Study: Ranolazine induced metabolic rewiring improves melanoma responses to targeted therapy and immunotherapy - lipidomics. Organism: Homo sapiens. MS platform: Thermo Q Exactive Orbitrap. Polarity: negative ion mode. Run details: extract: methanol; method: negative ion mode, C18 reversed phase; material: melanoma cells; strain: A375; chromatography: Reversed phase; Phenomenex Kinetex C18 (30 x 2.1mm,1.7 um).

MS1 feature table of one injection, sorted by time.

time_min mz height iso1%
3.76 704.5712 2.8e4 -
3.76 661.6886 7.7e4 48
3.76 844.8593 4.8e4 -
3.76 153.8679 4.8e4 -
3.76 796.5538 3.0e4 -
3.76 475.2199 2.6e4 -
3.76 385.2606 2.5e4 -
3.77 443.2658 3.2e4 -
3.77 441.2137 2.7e4 -
3.78 189.1130 3.2e4 -
3.78 267.1360 2.8e4 -
3.80 675.7040 7.1e4 53
3.80 715.6121 2.9e4 -
3.81 885.9034 6.4e4 68
3.82 163.0871 5.6e4 -
3.82 127.0504 4.7e4 -
3.82 211.1452 4.6e4 -
3.83 197.0930 3.8e4 -
3.83 300.1825 2.9e4 -
3.83 256.2005 2.8e4 -
3.84 226.1451 1.1e5 -
3.84 703.7354 9.4e4 49
3.84 149.0713 6.5e4 -
3.84 224.1294 6.3e4 -
3.84 927.9508 6.0e4 -
3.84 279.1723 4.4e4 -
3.84 265.1563 3.6e4 -
3.84 156.1024 3.6e4 -
3.84 407.1944 3.3e4 -
3.84 155.1071 3.3e4 -
3.84 219.1141 3.2e4 -
3.84 443.2659 2.9e4 -
3.85 717.7514 9.5e4 49
3.85 211.1089 7.6e4 -
3.85 131.0705 3.8e4 -
3.85 225.1611 3.4e4 -
3.85 495.4433 2.9e4 -
3.85 455.2296 2.7e4 -
3.85 785.6715 8.9e4 64
3.85 213.1245 3.6e4 -
